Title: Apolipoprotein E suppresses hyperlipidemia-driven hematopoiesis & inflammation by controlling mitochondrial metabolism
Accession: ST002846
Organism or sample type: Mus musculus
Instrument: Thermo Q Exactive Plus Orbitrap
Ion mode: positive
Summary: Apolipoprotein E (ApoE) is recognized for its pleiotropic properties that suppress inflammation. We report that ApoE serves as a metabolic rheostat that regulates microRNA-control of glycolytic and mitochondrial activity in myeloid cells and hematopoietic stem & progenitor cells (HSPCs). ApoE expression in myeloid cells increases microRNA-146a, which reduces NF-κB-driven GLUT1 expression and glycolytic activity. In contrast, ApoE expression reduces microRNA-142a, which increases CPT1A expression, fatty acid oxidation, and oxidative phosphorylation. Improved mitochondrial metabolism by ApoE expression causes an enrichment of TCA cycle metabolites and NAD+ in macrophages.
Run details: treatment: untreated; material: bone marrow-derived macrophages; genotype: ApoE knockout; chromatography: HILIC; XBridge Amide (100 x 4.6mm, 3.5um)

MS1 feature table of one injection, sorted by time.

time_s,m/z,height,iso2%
194,674.5031,3.9e5,-
194,797.5003,3.9e5,-
194,329.1570,3.8e5,-
194,227.1278,3.7e5,-
194,343.2092,3.6e5,-
194,593.3659,3.6e5,-
194,357.2615,3.5e5,-
194,616.4614,3.3e5,-
194,371.2775,3.2e5,-
194,373.2346,3.0e5,-
194,229.1799,2.9e5,-
194,246.2065,2.8e5,-
194,336.2381,2.7e5,-
194,283.1177,2.7e5,-
194,263.1854,2.7e5,-
196,313.2356,9.6e5,-
196,296.2431,8.4e5,-
196,268.1391,8.2e5,-
196,273.2426,7.6e5,-
196,340.2690,6.1e5,-
196,320.2430,5.8e5,-
196,335.2790,5.3e5,-
196,766.5575,5.3e5,-
196,211.1693,4.5e5,-
196,299.2208,4.0e5,-
196,301.2374,4.0e5,-
196,252.2170,3.8e5,-
196,290.2328,3.8e5,-
196,261.2061,3.6e5,-
196,278.2327,3.2e5,-
196,101.0597,3.2e5,-
196,257.1747,2.7e5,-
197,277.2374,1.2e6,-
197,279.2166,9.8e5,-
197,540.4262,9.4e5,-
197,252.1806,8.9e5,-
197,218.1540,8.1e5,-
197,287.2216,7.7e5,-
197,861.4952,7.3e5,-
197,884.5915,6.3e5,-
197,473.3271,5.9e5,-
197,312.1651,5.7e5,-
197,442.3374,5.6e5,-
197,230.1388,4.5e5,-
197,279.0929,4.1e5,-
197,274.2015,4.0e5,-
197,306.2277,3.8e5,-
197,320.2066,3.8e5,-
197,243.1592,3.6e5,-
197,260.1858,3.3e5,-
197,259.2270,3.2e5,-
197,315.1924,3.1e5,-
197,301.1990,3.1e5,-
197,308.2431,2.9e5,-
197,328.1753,2.9e5,-
197,357.2035,2.9e5,-
197,289.2011,2.8e5,-
197,341.1720,2.6e5,-
197,338.2899,2.5e5,-
197,313.1988,2.4e5,-
197,355.1881,2.3e5,-
197,276.1806,2.2e5,-
197,239.1640,2.1e5,-
197,341.1356,2.0e5,-
197,291.2166,2.0e5,-
197,361.1983,1.7e5,-
197,179.1431,1.7e5,-
199,235.1541,1.0e6,-
199,296.2067,9.1e5,-
199,282.2275,8.6e5,-
199,329.1936,7.5e5,-
199,265.2010,6.1e5,-
199,345.1673,6.0e5,-
199,207.1744,5.3e5,-
199,279.1802,4.3e5,-
199,403.1745,4.1e5,-
199,273.2060,3.8e5,-
199,317.1359,3.7e5,-
199,273.1099,3.7e5,-
199,197.1537,3.5e5,-
199,216.1231,3.1e5,-
199,325.1772,2.9e5,-
199,328.1941,2.7e5,-
199,309.2037,2.6e5,-
199,325.1982,2.4e5,-
199,463.2667,2.2e5,-
199,349.1045,2.0e5,-
199,227.2005,1.8e5,-
199,327.1566,1.8e5,-
199,223.1691,1.7e5,-
201,263.2218,6.3e5,-
201,275.0892,4.2e5,-
201,303.1566,3.0e5,-
201,245.2112,2.7e5,-
201,301.1618,2.6e5,-
201,275.1854,2.4e5,-
201,288.1804,2.3e5,-
201,333.1308,2.2e5,-
201,213.1122,1.9e5,-
201,297.2035,1.7e5,-
201,280.1753,1.6e5,-
201,281.1151,1.4e5,-
201,362.2534,1.3e5,-
201,309.1099,1.1e5,-
202,204.1383,6.1e5,-
202,441.1307,5.9e5,-
202,242.1751,5.3e5,-
202,319.1514,4.5e5,-
202,200.1645,4.2e5,-
202,319.2477,4.0e5,-
202,292.2119,3.9e5,-
202,208.1695,3.7e5,-
202,341.2290,3.5e5,-
202,287.1833,3.0e5,-
202,303.1779,2.6e5,-
202,225.1484,2.5e5,-
202,406.2276,2.5e5,-
202,146.0188,2.2e5,-
202,250.1204,2.1e5,-
202,274.1648,2.0e5,-
202,238.1650,2.0e5,-
202,313.1412,1.9e5,-
202,238.1205,1.8e5,-
202,246.1702,1.8e5,-
202,183.1380,1.6e5,-
202,297.1676,1.6e5,-
202,312.2016,1.4e5,-
202,386.3259,1.4e5,-
204,340.2326,9.1e5,-
204,231.1591,6.5e5,-
204,345.1880,6.4e5,-
204,229.1411,5.9e5,-
204,361.1619,5.5e5,-
204,323.2061,4.5e5,-
204,278.1961,4.2e5,-
204,115.0754,2.6e5,-
204,259.1905,2.6e5,-
204,112.8957,2.4e5,-
204,300.2281,2.2e5,-
204,151.0965,2.2e5,-
204,402.3208,2.2e5,-
204,323.2425,2.0e5,-
204,96.9218,2.0e5,-
204,305.1960,2.0e5,-
204,202.1438,1.9e5,-
204,299.1253,1.9e5,-
204,213.1848,1.9e5,-
204,388.3050,1.5e5,-
204,339.1565,1.4e5,-
204,172.0967,1.4e5,-
204,130.0863,1.4e5,-
204,285.1686,1.4e5,-
204,170.1175,1.3e5,-
204,281.1727,1.3e5,-
204,297.1462,1.2e5,-
204,202.9693,1.2e5,-
204,325.1410,1.1e5,-
204,237.1486,1.0e5,-
204,355.2095,9.1e4,-
206,373.2945,3.6e5,-
206,240.1706,2.9e5,-
206,261.1697,2.9e5,-
206,245.1747,2.2e5,-
206,355.2833,1.5e5,-
206,217.1433,1.5e5,-
206,283.1512,1.4e5,-
206,325.2367,1.4e5,-
206,120.0556,1.4e5,-
206,395.2764,1.2e5,-
206,169.1223,1.1e5,-
206,283.1303,9.3e4,-
208,303.1200,1.2e6,-
208,287.1462,1.2e6,-
208,265.1646,9.0e5,-
208,216.1957,3.9e5,-
208,330.2458,3.8e5,-
208,305.2320,3.7e5,-
208,327.2143,2.8e5,-
208,182.0576,2.7e5,-
208,299.1615,2.4e5,-
208,365.1946,2.4e5,-
208,198.1487,2.4e5,-
208,284.2064,2.1e5,-
208,388.2690,1.9e5,-
208,123.0804,1.8e5,-
208,84.0574,1.4e5,-
208,343.1518,1.2e5,-
208,181.1221,1.1e5,-
208,312.1555,8.7e4,-
209,247.1540,1.2e6,-
209,118.0863,1.0e6,-
209,146.9803,8.2e5,-
209,234.1490,6.1e5,-
209,186.1487,4.1e5,-
209,219.1743,3.4e5,-
209,358.2946,3.2e5,-
209,343.2456,3.2e5,-
209,74.0964,3.2e5,-
209,352.1943,3.1e5,-
209,251.1637,2.7e5,-
209,235.1901,2.7e5,-
209,374.2889,2.5e5,-
209,74.0601,2.3e5,-
209,359.2188,2.2e5,-
209,124.0870,1.8e5,-
209,326.2169,1.8e5,-
209,281.0894,1.8e5,-
209,335.2189,1.8e5,-
209,183.0614,1.7e5,-
209,100.0757,1.7e5,-
209,539.3664,1.6e5,-
209,329.1356,1.6e5,-
209,140.0017,1.5e5,-
209,313.1621,1.5e5,-
209,363.2498,1.4e5,-
209,128.0706,1.4e5,-
209,379.2238,1.3e5,-
209,381.2034,1.2e5,-
209,182.0317,1.2e5,-
209,226.1437,1.1e5,-
209,146.0811,1.1e5,-
209,269.1364,9.8e4,-
209,228.2322,8.6e4,-
211,175.1328,7.6e5,-
211,117.0910,7.5e5,-
211,191.1277,6.3e5,-
211,208.1541,5.4e5,-
211,321.2632,5.4e5,-
211,233.1745,3.8e5,-
211,264.1808,3.6e5,-
211,62.7953,3.5e5,-
211,229.0837,3.3e5,-
211,247.1666,2.8e5,-
211,158.1174,2.7e5,-
211,199.9991,2.4e5,-
211,250.1417,1.9e5,-
211,104.0706,1.9e5,-
211,286.2122,1.7e5,-
211,367.1879,1.4e5,-
211,155.1065,1.4e5,-
211,199.0390,1.4e5,-
211,99.0804,1.3e5,-
211,183.1743,1.2e5,-
211,381.1676,1.2e5,-
211,199.1804,1.2e5,-
211,347.1467,1.1e5,-
211,166.0514,1.0e5,-
212,590.2063,8.3e5,-
212,210.1488,7.2e5,-
212,333.1673,5.4e5,-
212,196.1696,5.3e5,-
212,172.1331,4.7e5,-
212,315.2751,3.2e5,-
212,360.2741,2.3e5,-
212,402.2846,1.3e5,-
214,886.6294,1.2e6,-
214,228.1595,7.4e5,-
214,848.6497,7.0e5,-
214,312.2380,6.7e5,-
214,880.5818,6.5e5,-
214,517.4726,5.9e5,-
214,846.6336,5.4e5,-
214,419.1697,5.1e5,-
214,257.2225,4.5e5,-
214,436.1960,4.5e5,-
214,268.1758,1.9e5,-
214,344.2793,1.5e5,-
214,334.2009,1.4e5,-
214,374.2535,1.1e5,-
216,862.6297,1.2e6,-
216,864.6459,1.2e6,-
216,90.0640,7.3e5,-
216,850.6648,4.8e5,63
216,531.4887,4.5e5,-
216,804.5877,3.5e5,-
216,519.4890,3.4e5,-
216,91.1793,2.9e5,-
216,788.5551,2.3e5,-
216,298.1860,1.9e5,-
217,372.3471,1.1e6,-
217,848.5535,9.1e5,-
217,88.3986,7.9e5,-
217,846.5377,7.9e5,-
217,824.6135,7.9e5,-
217,806.6028,7.1e5,-
217,85.1741,6.9e5,-
217,90.1758,6.3e5,-
217,809.6192,5.6e5,-
217,92.9566,4.2e5,-
217,92.7325,4.1e5,-
217,88.0647,4.1e5,-
217,85.1726,3.7e5,-
217,85.2856,3.2e5,-
217,89.6163,2.9e5,-
217,88.6241,2.8e5,-
217,92.8440,2.2e5,-
217,92.7309,2.2e5,-
217,136.0618,1.8e5,-
219,90.1774,1.2e6,-
219,240.1442,1.0e6,-
219,284.1704,8.1e5,-
219,503.4571,7.9e5,-
219,89.9518,6.2e5,-
219,85.5081,6.1e5,-
219,254.1962,5.7e5,-
219,261.0737,3.5e5,-
219,821.5871,3.1e5,-
219,223.1177,3.0e5,-
219,305.0998,2.7e5,-
219,328.1963,2.4e5,-
219,85.6209,2.0e5,-
219,346.3315,1.2e5,-
221,795.5722,1.2e6,-
221,776.5567,1.2e6,-
221,89.8402,1.0e6,-
221,85.3967,9.9e5,-
221,87.0613,9.8e5,-
221,764.5577,9.7e5,-
221,259.1518,8.9e5,-
221,800.6135,6.9e5,-
221,275.1257,6.8e5,-
221,774.5429,6.7e5,-
221,87.3978,6.2e5,-
221,86.7274,3.4e5,-
221,332.2428,2.4e5,-
221,844.5213,2.3e5,-
221,195.6409,2.3e5,-
221,90.0914,2.2e5,-
221,86.7260,1.4e5,-
222,778.5361,6.7e5,-
222,87.5107,5.8e5,-
222,87.1752,5.5e5,-
222,218.9821,4.0e5,-
222,758.5976,3.4e5,-
222,87.2866,3.0e5,-
222,87.5092,2.9e5,-
222,82.2833,1.4e5,-
224,84.2846,1.2e6,-
224,198.0526,1.2e6,-
224,738.5422,1.1e6,-
224,798.5340,9.7e5,-
224,716.5577,8.6e5,-
224,239.0792,8.2e5,-
224,344.3159,7.0e5,-
224,84.6186,6.9e5,-
224,84.2832,6.1e5,-
224,84.3961,5.7e5,-
224,330.2638,5.5e5,-
224,790.5363,4.5e5,-
224,796.5216,4.1e5,-
224,80.5022,3.5e5,-
224,84.3949,2.8e5,-
224,736.5260,2.4e5,-
224,762.4775,1.8e5,-
224,870.6158,1.6e5,-
226,770.5079,1.1e6,-
226,81.3926,1.1e6,-
226,822.5657,1.1e6,-
226,388.3937,9.4e5,-
226,764.5210,8.0e5,-
226,690.5431,6.7e5,-
226,728.5212,6.2e5,-
226,850.5942,5.7e5,-
226,81.5043,5.0e5,-
226,852.6092,4.8e5,-
226,704.5565,4.5e5,-
226,853.6128,4.4e5,-
226,722.5113,4.4e5,-
226,818.6357,4.3e5,-
226,702.5397,3.7e5,-
226,190.1443,2.4e5,-
227,740.5209,1.1e6,-
227,841.5765,7.7e5,-
227,801.5811,7.6e5,-
227,866.6250,5.4e5,-
227,868.6019,5.3e5,-
227,866.5879,4.7e5,-
227,318.2275,3.8e5,-
227,212.1645,3.8e5,-
227,72.0808,2.3e5,-
227,230.1753,2.2e5,-
229,344.1890,9.4e5,-
229,468.1916,8.8e5,-
229,285.2061,6.3e5,-
229,267.1958,4.0e5,-
229,451.1644,4.0e5,-
229,257.1748,3.2e5,-
229,114.0913,1.5e5,-
232,666.1980,7.5e5,-
232,656.3031,7.4e5,-
232,675.8696,6.9e5,-
232,685.6537,6.9e5,-
232,651.4114,6.7e5,-
232,667.4206,6.5e5,-
232,658.6153,6.3e5,-
232,667.3209,6.3e5,-
232,675.9811,6.0e5,-
232,654.3133,6.0e5,-
232,649.6103,5.9e5,-
232,700.4396,5.9e5,-
